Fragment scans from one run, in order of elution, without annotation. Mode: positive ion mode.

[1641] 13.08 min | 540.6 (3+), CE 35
412.7 / 1 | 453.6 / 1 | 455.0 / 2 | 456.6 / 1 | 491.6 / 11 | 497.8 / 4 | 498.4 / 2 | 509.5 / 3 | 510.1 / 6 | 524.1 / 1 | 525.0 / 1 | 525.7 / 5 | 626.4 / 2 | 679.9 / 4 | 680.6 / 3 | 736.7 / 100 | 738.0 / 4 | 808.4 / 2

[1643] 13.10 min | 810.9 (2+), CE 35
308.3 / 4 | 666.1 / 17 | 667.0 / 6 | 680.1 / 53 | 681.1 / 9 | 722.7 / 16 | 727.8 / 6 | 736.6 / 100 | 737.6 / 16 | 788.2 / 20 | 789.1 / 4 | 793.7 / 9 | 1065.5 / 8 | 1066.5 / 6 | 1164.7 / 17 | 1165.6 / 12 | 1221.6 / 8 | 1222.6 / 6

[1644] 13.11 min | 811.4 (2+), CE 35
665.8 / 9 | 666.6 / 9 | 680.1 / 60 | 681.2 / 15 | 722.4 / 8 | 723.0 / 6 | 727.7 / 4 | 736.6 / 100 | 737.6 / 19 | 788.1 / 17 | 793.2 / 8 | 994.4 / 5 | 1065.5 / 9 | 1066.6 / 5 | 1164.6 / 16 | 1165.6 / 11 | 1221.6 / 9 | 1222.6 / 7

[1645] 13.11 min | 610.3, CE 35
195.2 / 20 | 236.2 / 8 | 365.3 / 14 | 366.2 / 6 | 368.2 / 11 | 395.4 / 4 | 396.5 / 7 | 397.4 / 100 | 398.4 / 22 | 399.3 / 4 | 434.4 / 3 | 436.2 / 12 | 437.3 / 3 | 448.2 / 99 | 449.2 / 25 | 577.4 / 23 | 578.5 / 8 | 592.5 / 4

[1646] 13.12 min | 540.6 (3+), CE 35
474.7 / 1 | 482.0 / 2 | 483.9 / 1 | 491.4 / 12 | 492.3 / 2 | 497.8 / 4 | 509.0 / 2 | 509.7 / 5 | 510.3 / 5 | 525.6 / 2 | 526.5 / 2 | 582.9 / 2 | 626.3 / 2 | 679.8 / 3 | 680.5 / 6 | 727.9 / 2 | 736.6 / 100 | 737.6 / 16

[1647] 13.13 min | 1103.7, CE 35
339.3 / 12 | 485.3 / 11 | 486.4 / 11 | 607.3 / 8 | 632.4 / 8 | 647.3 / 24 | 648.3 / 8 | 665.4 / 100 | 666.4 / 43 | 834.3 / 9 | 891.7 / 8 | 892.6 / 11 | 893.5 / 6 | 1043.5 / 39 | 1044.5 / 28 | 1045.6 / 6 | 1083.6 / 21 | 1084.6 / 13

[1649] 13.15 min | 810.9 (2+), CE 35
666.1 / 18 | 667.1 / 4 | 680.1 / 65 | 681.1 / 12 | 722.5 / 9 | 723.2 / 12 | 727.6 / 4 | 736.6 / 100 | 737.6 / 23 | 788.2 / 18 | 793.2 / 8 | 994.5 / 4 | 1065.5 / 9 | 1066.6 / 5 | 1164.6 / 23 | 1165.6 / 11 | 1221.7 / 8 | 1222.6 / 5

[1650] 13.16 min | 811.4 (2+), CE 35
666.1 / 31 | 679.9 / 52 | 680.6 / 55 | 722.6 / 25 | 727.8 / 8 | 736.4 / 89 | 737.1 / 100 | 738.0 / 9 | 787.8 / 17 | 788.6 / 18 | 793.3 / 11 | 794.2 / 10 | 1065.5 / 11 | 1066.5 / 8 | 1164.6 / 25 | 1165.5 / 17 | 1221.6 / 9 | 1222.6 / 8

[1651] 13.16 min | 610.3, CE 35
195.1 / 14 | 236.2 / 7 | 336.3 / 4 | 348.4 / 3 | 365.2 / 13 | 366.2 / 3 | 368.3 / 11 | 380.3 / 2 | 397.3 / 100 | 398.3 / 23 | 399.4 / 3 | 436.2 / 12 | 448.3 / 92 | 449.3 / 20 | 577.4 / 22 | 578.3 / 7 | 591.4 / 3 | 592.4 / 5

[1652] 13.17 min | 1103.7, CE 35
339.4 / 5 | 485.4 / 13 | 486.4 / 8 | 508.5 / 4 | 607.3 / 11 | 608.3 / 4 | 647.4 / 21 | 648.5 / 6 | 665.4 / 100 | 666.4 / 33 | 667.4 / 9 | 835.2 / 5 | 891.5 / 5 | 892.6 / 10 | 1043.4 / 26 | 1044.5 / 20 | 1083.6 / 18 | 1084.7 / 12

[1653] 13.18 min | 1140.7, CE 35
654.8 / 2 | 914.6 / 3 | 928.8 / 2 | 1010.9 / 3 | 1011.7 / 4 | 1037.6 / 3 | 1054.0 / 3 | 1054.6 / 1 | 1064.8 / 1 | 1081.7 / 100 | 1082.6 / 46 | 1083.7 / 26 | 1084.7 / 8 | 1111.7 / 3 | 1121.6 / 29 | 1122.7 / 25 | 1123.7 / 9 | 1124.8 / 1

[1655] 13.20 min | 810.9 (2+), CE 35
666.1 / 19 | 680.1 / 58 | 681.0 / 7 | 722.7 / 16 | 727.8 / 6 | 736.7 / 100 | 737.6 / 19 | 788.2 / 14 | 789.0 / 5 | 793.1 / 5 | 793.9 / 4 | 1065.6 / 10 | 1066.6 / 5 | 1164.6 / 18 | 1165.6 / 10 | 1166.7 / 5 | 1221.6 / 9 | 1222.7 / 7

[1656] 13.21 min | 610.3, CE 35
195.2 / 16 | 236.2 / 9 | 365.3 / 12 | 366.3 / 5 | 368.2 / 9 | 395.3 / 3 | 396.3 / 5 | 397.3 / 96 | 398.3 / 23 | 404.4 / 3 | 434.4 / 3 | 436.3 / 12 | 437.3 / 3 | 448.3 / 100 | 449.3 / 27 | 577.3 / 24 | 578.4 / 8 | 592.4 / 5

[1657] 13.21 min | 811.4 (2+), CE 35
665.9 / 9 | 666.6 / 14 | 680.1 / 63 | 681.0 / 13 | 722.4 / 11 | 723.1 / 10 | 736.7 / 100 | 737.6 / 23 | 788.2 / 21 | 789.3 / 5 | 793.2 / 7 | 794.0 / 5 | 994.5 / 5 | 1065.5 / 9 | 1066.5 / 5 | 1164.6 / 20 | 1165.6 / 11 | 1221.6 / 8

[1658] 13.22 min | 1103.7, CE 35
339.3 / 6 | 485.3 / 17 | 486.4 / 9 | 607.3 / 10 | 632.4 / 10 | 647.3 / 21 | 648.3 / 8 | 665.3 / 100 | 666.4 / 44 | 746.4 / 5 | 892.0 / 6 | 892.7 / 10 | 893.5 / 5 | 1043.4 / 30 | 1044.5 / 16 | 1045.3 / 8 | 1083.7 / 24 | 1084.7 / 15

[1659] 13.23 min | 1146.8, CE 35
397.4 / 2 | 486.3 / 2 | 665.4 / 3 | 666.2 / 2 | 816.8 / 1 | 859.6 / 2 | 891.7 / 2 | 1043.5 / 5 | 1083.8 / 3 | 1086.9 / 1 | 1087.8 / 1 | 1101.0 / 13 | 1101.6 / 100 | 1102.7 / 11 | 1116.8 / 3

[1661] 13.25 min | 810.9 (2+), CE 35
666.0 / 22 | 667.0 / 10 | 679.9 / 55 | 680.5 / 46 | 722.6 / 26 | 727.7 / 9 | 728.6 / 9 | 736.4 / 89 | 737.3 / 100 | 787.9 / 21 | 788.6 / 13 | 793.4 / 16 | 1065.5 / 11 | 1066.5 / 9 | 1164.6 / 29 | 1165.6 / 18 | 1221.7 / 15 | 1222.7 / 8

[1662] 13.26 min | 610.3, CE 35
174.2 / 3 | 195.1 / 16 | 236.3 / 6 | 365.3 / 13 | 366.2 / 4 | 368.2 / 12 | 395.4 / 3 | 397.2 / 100 | 398.3 / 24 | 399.4 / 3 | 436.2 / 13 | 437.4 / 3 | 448.3 / 93 | 449.3 / 26 | 450.2 / 5 | 577.3 / 24 | 578.3 / 10 | 591.5 / 4

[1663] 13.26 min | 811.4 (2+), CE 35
665.9 / 11 | 666.7 / 10 | 680.1 / 54 | 681.1 / 12 | 722.4 / 9 | 723.2 / 11 | 727.6 / 7 | 736.7 / 100 | 737.5 / 26 | 788.1 / 21 | 788.9 / 10 | 793.5 / 7 | 994.5 / 5 | 1065.5 / 11 | 1164.6 / 19 | 1165.6 / 12 | 1221.7 / 7 | 1222.6 / 6

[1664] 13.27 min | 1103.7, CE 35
339.4 / 7 | 485.4 / 13 | 486.3 / 12 | 607.4 / 10 | 632.5 / 5 | 647.3 / 19 | 648.2 / 8 | 665.3 / 100 | 666.3 / 29 | 667.3 / 6 | 834.7 / 5 | 891.6 / 6 | 892.4 / 11 | 893.4 / 7 | 1043.4 / 32 | 1044.5 / 25 | 1083.7 / 17 | 1084.6 / 13

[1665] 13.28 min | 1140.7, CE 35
783.3 / 2 | 914.8 / 2 | 915.8 / 3 | 1010.7 / 4 | 1011.6 / 2 | 1053.4 / 3 | 1054.7 / 5 | 1067.5 / 2 | 1078.0 / 2 | 1081.6 / 100 | 1082.6 / 64 | 1083.7 / 24 | 1084.8 / 3 | 1111.7 / 4 | 1121.6 / 26 | 1122.8 / 16 | 1123.6 / 9 | 1124.6 / 3

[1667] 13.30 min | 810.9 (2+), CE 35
665.9 / 12 | 666.7 / 12 | 680.1 / 65 | 681.2 / 11 | 722.6 / 17 | 723.5 / 7 | 727.9 / 9 | 736.6 / 100 | 737.5 / 22 | 788.2 / 21 | 789.1 / 6 | 994.5 / 6 | 1065.6 / 7 | 1066.6 / 5 | 1164.6 / 18 | 1165.6 / 13 | 1221.6 / 10 | 1222.6 / 6

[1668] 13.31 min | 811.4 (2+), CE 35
665.9 / 7 | 666.6 / 13 | 680.1 / 60 | 681.1 / 13 | 722.7 / 17 | 723.7 / 4 | 727.6 / 8 | 736.7 / 100 | 737.7 / 16 | 788.0 / 12 | 788.6 / 12 | 793.3 / 7 | 994.6 / 5 | 1065.5 / 8 | 1164.7 / 22 | 1165.7 / 12 | 1221.5 / 10 | 1222.6 / 4

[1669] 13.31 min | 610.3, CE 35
195.2 / 15 | 224.2 / 3 | 236.2 / 8 | 365.2 / 11 | 366.4 / 6 | 368.3 / 14 | 397.2 / 98 | 398.3 / 23 | 399.4 / 3 | 434.2 / 3 | 436.2 / 14 | 437.2 / 4 | 448.3 / 100 | 449.3 / 27 | 450.4 / 4 | 577.3 / 23 | 578.3 / 9 | 592.5 / 4

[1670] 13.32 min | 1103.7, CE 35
339.1 / 6 | 485.4 / 15 | 486.3 / 13 | 607.3 / 16 | 608.3 / 7 | 647.4 / 19 | 648.4 / 12 | 665.4 / 100 | 666.3 / 36 | 667.5 / 10 | 834.3 / 12 | 892.4 / 18 | 893.4 / 8 | 1043.4 / 43 | 1044.4 / 24 | 1045.6 / 9 | 1083.6 / 23 | 1084.6 / 15

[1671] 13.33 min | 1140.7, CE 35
869.5 / 1 | 914.3 / 2 | 1010.7 / 6 | 1011.6 / 3 | 1012.8 / 2 | 1029.7 / 2 | 1077.8 / 1 | 1081.6 / 100 | 1082.6 / 60 | 1083.7 / 28 | 1084.6 / 7 | 1111.2 / 2 | 1111.8 / 2 | 1112.7 / 3 | 1121.6 / 39 | 1122.7 / 25 | 1123.7 / 10 | 1124.7 / 2

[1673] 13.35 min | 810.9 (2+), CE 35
665.9 / 8 | 666.6 / 12 | 680.1 / 71 | 681.0 / 12 | 722.7 / 20 | 727.7 / 6 | 736.7 / 100 | 737.6 / 26 | 787.9 / 11 | 788.6 / 13 | 793.7 / 8 | 994.5 / 5 | 1065.5 / 9 | 1066.5 / 6 | 1164.6 / 27 | 1165.6 / 10 | 1221.7 / 9 | 1222.7 / 6

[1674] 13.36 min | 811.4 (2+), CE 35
665.9 / 11 | 666.6 / 8 | 680.1 / 48 | 681.1 / 17 | 722.7 / 15 | 727.5 / 5 | 736.7 / 100 | 737.6 / 21 | 788.1 / 18 | 789.0 / 4 | 793.3 / 8 | 994.5 / 4 | 1065.6 / 6 | 1066.7 / 5 | 1164.6 / 16 | 1165.6 / 11 | 1221.5 / 5 | 1222.6 / 4

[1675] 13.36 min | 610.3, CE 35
195.1 / 15 | 236.2 / 9 | 365.2 / 13 | 366.3 / 5 | 368.3 / 11 | 369.3 / 3 | 395.5 / 3 | 397.3 / 100 | 398.4 / 24 | 399.3 / 3 | 434.3 / 4 | 436.2 / 11 | 437.1 / 4 | 448.2 / 87 | 449.3 / 24 | 577.4 / 24 | 578.3 / 10 | 591.3 / 4

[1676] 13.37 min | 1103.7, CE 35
339.3 / 7 | 485.4 / 13 | 486.3 / 13 | 504.3 / 6 | 607.3 / 6 | 647.3 / 13 | 648.3 / 7 | 665.3 / 100 | 666.4 / 35 | 667.4 / 8 | 891.8 / 8 | 892.5 / 10 | 893.4 / 9 | 1043.5 / 31 | 1044.5 / 17 | 1083.7 / 17 | 1084.7 / 10 | 1085.8 / 7

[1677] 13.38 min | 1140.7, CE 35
897.6 / 2 | 914.7 / 5 | 917.2 / 3 | 1010.7 / 9 | 1011.6 / 7 | 1053.5 / 8 | 1081.7 / 100 | 1082.7 / 67 | 1083.8 / 25 | 1084.7 / 8 | 1105.8 / 3 | 1112.3 / 3 | 1113.3 / 3 | 1113.9 / 3 | 1121.7 / 45 | 1122.8 / 26 | 1123.7 / 14 | 1124.6 / 3

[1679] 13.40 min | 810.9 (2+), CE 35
666.1 / 26 | 667.0 / 7 | 680.1 / 94 | 681.1 / 19 | 722.7 / 29 | 727.7 / 10 | 736.4 / 100 | 737.2 / 68 | 738.2 / 7 | 788.1 / 25 | 789.2 / 8 | 793.4 / 15 | 1065.5 / 14 | 1066.6 / 8 | 1164.6 / 26 | 1165.6 / 19 | 1221.6 / 12 | 1222.6 / 10

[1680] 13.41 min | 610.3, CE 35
195.2 / 17 | 236.2 / 9 | 365.3 / 13 | 366.4 / 6 | 368.1 / 11 | 396.5 / 8 | 397.3 / 100 | 398.3 / 24 | 399.3 / 4 | 434.3 / 3 | 436.2 / 12 | 448.3 / 92 | 449.4 / 20 | 450.4 / 6 | 577.3 / 25 | 578.4 / 8 | 591.3 / 4 | 592.4 / 5

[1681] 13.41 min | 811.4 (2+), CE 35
665.8 / 10 | 666.6 / 7 | 680.1 / 58 | 681.1 / 10 | 722.4 / 14 | 723.1 / 9 | 727.6 / 4 | 736.7 / 100 | 737.6 / 23 | 788.1 / 17 | 789.0 / 4 | 793.0 / 6 | 1065.5 / 6 | 1164.6 / 20 | 1165.6 / 9 | 1166.6 / 5 | 1221.6 / 7 | 1222.8 / 6

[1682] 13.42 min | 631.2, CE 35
307.2 / 26 | 308.2 / 1 | 346.1 / 2 | 365.7 / 3 | 408.3 / 2 | 469.2 / 100 | 469.8 / 2 | 517.8 / 1 | 534.9 / 1 | 557.3 / 2 | 565.9 / 5 | 600.8 / 2 | 611.4 / 1 | 614.3 / 1

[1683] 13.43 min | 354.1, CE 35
145.1 / 6 | 162.0 / 100 | 163.1 / 5

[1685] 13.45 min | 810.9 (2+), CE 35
665.8 / 12 | 666.6 / 12 | 680.1 / 74 | 681.1 / 13 | 722.7 / 16 | 727.7 / 5 | 736.6 / 100 | 737.6 / 19 | 787.8 / 11 | 788.6 / 10 | 793.3 / 8 | 1065.5 / 10 | 1066.5 / 5 | 1164.7 / 20 | 1165.6 / 10 | 1166.7 / 4 | 1221.5 / 9 | 1222.6 / 7

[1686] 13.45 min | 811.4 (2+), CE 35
666.2 / 34 | 680.1 / 91 | 681.1 / 30 | 722.7 / 26 | 727.8 / 11 | 736.5 / 100 | 737.1 / 89 | 737.9 / 14 | 788.2 / 26 | 793.1 / 11 | 794.1 / 8 | 1065.5 / 14 | 1066.5 / 8 | 1164.6 / 37 | 1165.6 / 21 | 1166.6 / 9 | 1221.6 / 17 | 1222.6 / 12

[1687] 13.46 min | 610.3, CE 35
195.1 / 14 | 236.3 / 6 | 365.3 / 14 | 366.3 / 4 | 368.3 / 10 | 369.3 / 3 | 380.3 / 2 | 397.3 / 100 | 398.3 / 21 | 399.3 / 4 | 436.2 / 15 | 437.2 / 5 | 448.3 / 96 | 449.3 / 25 | 450.3 / 4 | 577.3 / 22 | 578.3 / 7 | 592.3 / 5

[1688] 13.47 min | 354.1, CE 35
145.1 / 8 | 162.0 / 100 | 163.0 / 9

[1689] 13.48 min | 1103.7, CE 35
339.3 / 8 | 485.3 / 12 | 486.4 / 13 | 536.3 / 6 | 607.4 / 10 | 647.4 / 26 | 648.5 / 9 | 665.3 / 100 | 666.4 / 34 | 667.5 / 10 | 745.5 / 7 | 892.2 / 13 | 893.0 / 5 | 1043.4 / 35 | 1044.5 / 21 | 1083.6 / 24 | 1084.7 / 10 | 1085.7 / 7

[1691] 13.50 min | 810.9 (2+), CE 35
666.1 / 24 | 679.8 / 37 | 680.6 / 29 | 681.4 / 6 | 722.7 / 17 | 723.6 / 5 | 727.5 / 5 | 736.6 / 100 | 737.5 / 16 | 788.1 / 16 | 793.3 / 8 | 1065.5 / 7 | 1066.6 / 5 | 1164.6 / 22 | 1165.7 / 11 | 1166.6 / 6 | 1221.6 / 9 | 1222.6 / 6

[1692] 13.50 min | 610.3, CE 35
195.1 / 15 | 236.3 / 11 | 365.3 / 11 | 366.3 / 5 | 368.3 / 10 | 395.4 / 4 | 397.2 / 100 | 398.3 / 23 | 399.3 / 4 | 434.2 / 3 | 436.2 / 15 | 448.3 / 96 | 449.3 / 25 | 450.3 / 5 | 577.3 / 25 | 578.4 / 8 | 592.4 / 4 | 593.3 / 3

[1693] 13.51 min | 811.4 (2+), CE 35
666.2 / 15 | 679.8 / 24 | 680.6 / 39 | 722.7 / 18 | 727.8 / 5 | 728.5 / 4 | 736.6 / 100 | 737.6 / 21 | 788.1 / 14 | 789.0 / 4 | 793.1 / 7 | 994.4 / 4 | 1065.5 / 7 | 1066.6 / 5 | 1164.6 / 19 | 1165.6 / 12 | 1221.6 / 8 | 1222.7 / 8

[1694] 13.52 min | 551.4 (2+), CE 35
210.2 / 15 | 211.2 / 9 | 324.2 / 66 | 325.4 / 13 | 438.3 / 12 | 462.3 / 8 | 494.8 / 12 | 500.4 / 6 | 534.5 / 6 | 536.5 / 10 | 632.4 / 8 | 720.4 / 13 | 778.4 / 100 | 779.4 / 47 | 780.5 / 7 | 859.5 / 11 | 874.5 / 6 | 988.7 / 9

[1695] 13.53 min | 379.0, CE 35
310.0 / 100 | 311.0 / 15 | 312.0 / 26

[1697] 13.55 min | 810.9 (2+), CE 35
665.9 / 20 | 666.5 / 19 | 679.9 / 67 | 680.6 / 58 | 681.6 / 7 | 722.7 / 21 | 736.4 / 78 | 737.1 / 100 | 738.0 / 8 | 788.1 / 20 | 793.3 / 14 | 994.6 / 8 | 1065.6 / 11 | 1066.6 / 7 | 1164.6 / 29 | 1165.6 / 18 | 1221.6 / 11 | 1222.7 / 10

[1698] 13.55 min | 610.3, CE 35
195.2 / 17 | 236.2 / 7 | 365.2 / 13 | 366.3 / 3 | 368.2 / 11 | 395.2 / 3 | 397.3 / 91 | 398.3 / 28 | 434.2 / 4 | 436.3 / 11 | 437.2 / 3 | 448.3 / 100 | 449.4 / 22 | 450.4 / 4 | 577.3 / 27 | 578.4 / 7 | 591.5 / 4 | 592.6 / 3

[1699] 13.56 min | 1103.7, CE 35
339.3 / 7 | 485.4 / 16 | 486.4 / 9 | 607.4 / 10 | 608.4 / 7 | 647.3 / 23 | 648.2 / 10 | 665.3 / 100 | 666.3 / 39 | 667.5 / 8 | 834.4 / 6 | 891.8 / 6 | 892.4 / 10 | 1043.4 / 31 | 1044.5 / 19 | 1045.5 / 7 | 1083.6 / 16 | 1084.7 / 10

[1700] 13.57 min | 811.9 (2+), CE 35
666.2 / 12 | 667.0 / 6 | 679.8 / 34 | 680.6 / 41 | 681.6 / 6 | 722.5 / 8 | 723.1 / 8 | 736.7 / 100 | 737.6 / 19 | 787.9 / 12 | 788.6 / 8 | 793.1 / 8 | 793.9 / 5 | 994.4 / 6 | 1065.6 / 8 | 1164.5 / 18 | 1165.5 / 13 | 1221.7 / 9

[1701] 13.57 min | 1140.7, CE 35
644.6 / 2 | 914.9 / 2 | 916.7 / 1 | 1010.7 / 3 | 1011.8 / 2 | 1037.6 / 2 | 1053.8 / 2 | 1054.6 / 2 | 1055.9 / 2 | 1081.6 / 100 | 1082.6 / 58 | 1083.8 / 15 | 1084.8 / 4 | 1121.6 / 42 | 1122.7 / 17 | 1123.8 / 14 | 1124.8 / 3

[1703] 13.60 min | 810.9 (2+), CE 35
666.2 / 32 | 679.8 / 52 | 680.6 / 59 | 722.7 / 27 | 727.8 / 13 | 736.4 / 100 | 737.1 / 90 | 738.2 / 7 | 788.1 / 20 | 789.3 / 6 | 793.5 / 19 | 994.5 / 7 | 1065.5 / 12 | 1066.6 / 10 | 1164.6 / 26 | 1165.6 / 24 | 1221.6 / 15 | 1222.6 / 12

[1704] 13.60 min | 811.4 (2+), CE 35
665.9 / 16 | 666.6 / 15 | 680.1 / 98 | 681.1 / 25 | 722.6 / 23 | 727.6 / 7 | 728.5 / 9 | 736.4 / 100 | 737.1 / 100 | 738.2 / 7 | 787.9 / 16 | 788.6 / 21 | 793.7 / 16 | 1065.5 / 14 | 1164.6 / 32 | 1165.6 / 20 | 1221.6 / 18 | 1222.5 / 10

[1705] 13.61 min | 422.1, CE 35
202.3 / 5 | 203.3 / 2 | 204.2 / 6 | 230.2 / 100 | 231.2 / 12 | 246.2 / 1 | 248.1 / 100 | 249.2 / 15 | 376.2 / 47 | 377.3 / 8 | 391.1 / 1 | 404.2 / 1

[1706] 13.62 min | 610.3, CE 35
195.1 / 16 | 236.1 / 7 | 337.3 / 3 | 365.4 / 14 | 366.3 / 4 | 368.3 / 12 | 395.3 / 3 | 396.3 / 3 | 397.3 / 94 | 398.3 / 28 | 399.3 / 4 | 436.2 / 15 | 448.3 / 100 | 449.4 / 19 | 450.3 / 4 | 577.3 / 27 | 578.4 / 5 | 592.4 / 4

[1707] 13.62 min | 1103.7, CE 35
339.4 / 7 | 357.3 / 7 | 485.4 / 15 | 486.3 / 15 | 487.2 / 10 | 504.5 / 8 | 607.5 / 13 | 632.4 / 6 | 647.4 / 29 | 648.4 / 6 | 665.4 / 100 | 666.5 / 43 | 667.3 / 13 | 892.3 / 25 | 1043.5 / 46 | 1044.5 / 21 | 1083.6 / 21 | 1084.7 / 23

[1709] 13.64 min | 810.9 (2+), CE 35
665.8 / 12 | 666.6 / 12 | 680.1 / 68 | 681.0 / 16 | 722.7 / 17 | 727.7 / 6 | 736.7 / 100 | 737.5 / 20 | 788.2 / 24 | 789.1 / 7 | 793.1 / 7 | 1065.6 / 10 | 1066.6 / 5 | 1164.6 / 22 | 1165.6 / 16 | 1166.5 / 5 | 1221.6 / 10 | 1222.6 / 7

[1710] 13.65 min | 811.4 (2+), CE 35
665.9 / 11 | 666.6 / 7 | 680.1 / 60 | 681.1 / 14 | 722.6 / 18 | 723.7 / 5 | 736.6 / 100 | 737.4 / 20 | 738.1 / 8 | 788.0 / 10 | 788.6 / 11 | 793.3 / 6 | 1065.6 / 10 | 1066.6 / 5 | 1164.6 / 21 | 1165.6 / 12 | 1221.6 / 8 | 1222.6 / 6

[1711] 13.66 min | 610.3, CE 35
174.2 / 3 | 195.2 / 13 | 224.2 / 3 | 236.2 / 8 | 365.3 / 13 | 366.3 / 4 | 368.2 / 11 | 397.2 / 100 | 398.3 / 27 | 399.4 / 3 | 434.3 / 3 | 436.2 / 13 | 448.3 / 89 | 449.2 / 19 | 450.3 / 5 | 577.3 / 21 | 578.4 / 10 | 592.4 / 5

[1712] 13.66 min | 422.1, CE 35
202.2 / 4 | 203.2 / 2 | 204.2 / 7 | 230.2 / 100 | 231.2 / 13 | 248.2 / 100 | 249.1 / 11 | 376.2 / 47 | 377.3 / 8 | 391.0 / 2 | 404.2 / 3 | 405.3 / 2

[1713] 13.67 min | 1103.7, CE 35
339.2 / 8 | 485.4 / 26 | 486.4 / 9 | 607.3 / 18 | 632.4 / 7 | 647.4 / 23 | 648.3 / 15 | 665.3 / 100 | 666.3 / 60 | 667.3 / 15 | 834.6 / 14 | 892.3 / 21 | 893.4 / 15 | 1043.5 / 71 | 1044.6 / 27 | 1045.5 / 10 | 1083.7 / 23 | 1084.7 / 16

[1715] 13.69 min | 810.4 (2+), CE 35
666.1 / 27 | 666.9 / 9 | 680.1 / 99 | 681.2 / 20 | 722.6 / 22 | 736.4 / 100 | 737.1 / 90 | 738.1 / 9 | 788.1 / 31 | 789.0 / 13 | 793.3 / 15 | 794.2 / 9 | 994.5 / 8 | 1065.5 / 16 | 1164.7 / 36 | 1165.6 / 19 | 1221.6 / 14 | 1222.7 / 11

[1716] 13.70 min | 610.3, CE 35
174.1 / 3 | 195.1 / 16 | 224.3 / 3 | 236.2 / 7 | 365.2 / 10 | 366.3 / 4 | 368.3 / 11 | 395.4 / 3 | 397.2 / 100 | 398.3 / 26 | 434.2 / 4 | 436.3 / 14 | 448.3 / 93 | 449.3 / 21 | 450.3 / 6 | 577.3 / 25 | 578.4 / 10 | 592.5 / 3

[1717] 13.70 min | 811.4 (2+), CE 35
666.2 / 18 | 680.1 / 52 | 681.1 / 9 | 722.7 / 17 | 727.6 / 6 | 736.7 / 100 | 737.7 / 14 | 787.9 / 9 | 788.7 / 12 | 793.1 / 8 | 794.1 / 5 | 1065.5 / 7 | 1066.6 / 5 | 1164.6 / 17 | 1165.6 / 9 | 1166.7 / 4 | 1221.7 / 7 | 1222.6 / 6

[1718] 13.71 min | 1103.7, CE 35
485.4 / 15 | 486.3 / 15 | 536.6 / 6 | 598.3 / 9 | 607.4 / 9 | 608.4 / 6 | 647.4 / 19 | 648.4 / 6 | 665.3 / 100 | 666.4 / 39 | 667.4 / 9 | 891.5 / 6 | 892.6 / 17 | 893.5 / 7 | 1043.4 / 38 | 1044.5 / 22 | 1083.6 / 20 | 1084.7 / 13

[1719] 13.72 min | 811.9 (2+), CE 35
665.8 / 8 | 666.6 / 9 | 680.1 / 55 | 680.9 / 7 | 681.5 / 4 | 722.6 / 16 | 723.6 / 4 | 727.8 / 6 | 736.7 / 100 | 737.7 / 16 | 788.2 / 16 | 793.2 / 6 | 794.1 / 5 | 1065.5 / 7 | 1164.5 / 15 | 1165.6 / 12 | 1221.6 / 6 | 1222.7 / 4

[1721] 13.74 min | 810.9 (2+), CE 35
665.9 / 9 | 666.6 / 12 | 680.1 / 68 | 681.2 / 10 | 722.7 / 16 | 727.7 / 8 | 736.6 / 100 | 737.6 / 25 | 788.2 / 17 | 789.1 / 5 | 793.3 / 8 | 794.2 / 6 | 994.5 / 5 | 1065.6 / 9 | 1164.6 / 18 | 1165.6 / 11 | 1221.6 / 10 | 1222.6 / 6

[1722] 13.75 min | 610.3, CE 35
174.2 / 3 | 195.1 / 15 | 236.2 / 9 | 365.3 / 12 | 366.4 / 5 | 368.3 / 7 | 396.6 / 10 | 397.3 / 100 | 398.3 / 21 | 399.3 / 3 | 434.3 / 4 | 436.2 / 16 | 448.3 / 95 | 449.4 / 23 | 450.4 / 4 | 577.3 / 23 | 578.3 / 9 | 592.4 / 4

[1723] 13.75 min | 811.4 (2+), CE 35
666.1 / 35 | 680.1 / 100 | 681.0 / 16 | 681.7 / 7 | 722.6 / 24 | 723.5 / 7 | 727.7 / 7 | 736.4 / 86 | 737.1 / 88 | 738.0 / 16 | 788.2 / 30 | 789.2 / 7 | 793.2 / 11 | 1065.5 / 13 | 1066.6 / 6 | 1164.6 / 34 | 1165.6 / 19 | 1221.7 / 17

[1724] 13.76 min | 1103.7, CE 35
339.3 / 7 | 485.5 / 11 | 486.4 / 9 | 607.4 / 10 | 647.3 / 20 | 648.3 / 10 | 665.4 / 100 | 666.4 / 33 | 667.3 / 14 | 834.4 / 7 | 892.4 / 14 | 893.3 / 6 | 1043.4 / 37 | 1044.4 / 18 | 1045.5 / 8 | 1083.7 / 30 | 1084.6 / 9 | 1085.6 / 6

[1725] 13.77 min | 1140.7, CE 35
897.6 / 2 | 915.5 / 1 | 1010.5 / 2 | 1011.6 / 3 | 1013.3 / 1 | 1038.7 / 2 | 1053.5 / 5 | 1054.7 / 3 | 1065.8 / 2 | 1081.6 / 100 | 1082.5 / 51 | 1083.6 / 13 | 1084.7 / 6 | 1111.7 / 3 | 1121.7 / 43 | 1122.7 / 17 | 1123.8 / 6 | 1124.7 / 2

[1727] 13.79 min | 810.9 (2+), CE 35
665.9 / 18 | 666.6 / 15 | 679.8 / 42 | 680.6 / 57 | 722.7 / 27 | 723.5 / 7 | 727.8 / 8 | 736.4 / 100 | 737.1 / 86 | 738.1 / 7 | 788.1 / 23 | 793.6 / 8 | 994.4 / 9 | 1065.5 / 15 | 1164.5 / 28 | 1165.5 / 18 | 1221.6 / 12 | 1222.6 / 12

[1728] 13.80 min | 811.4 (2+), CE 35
666.1 / 19 | 667.2 / 5 | 680.1 / 60 | 681.1 / 9 | 722.6 / 18 | 727.8 / 7 | 736.6 / 100 | 737.6 / 20 | 788.0 / 10 | 788.6 / 8 | 793.2 / 6 | 994.4 / 4 | 1065.5 / 7 | 1066.5 / 4 | 1164.6 / 20 | 1165.6 / 11 | 1221.6 / 6 | 1222.7 / 7

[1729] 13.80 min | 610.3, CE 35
195.1 / 16 | 236.2 / 8 | 336.3 / 3 | 365.3 / 11 | 366.4 / 3 | 368.3 / 9 | 397.2 / 100 | 398.3 / 24 | 404.3 / 3 | 434.2 / 3 | 436.2 / 14 | 437.4 / 4 | 448.3 / 94 | 449.3 / 21 | 450.4 / 4 | 577.3 / 27 | 578.4 / 10 | 592.3 / 3

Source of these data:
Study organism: Solanum melongena
Acquired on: LTQ-FT (Thermo Fisher Scientific)
Sample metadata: tissue: flesh of fruit; organism: Solanum melongena; cultivar: Senryounigou
Data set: Comparison of metabolites among eggplant fruit tissues
Accession: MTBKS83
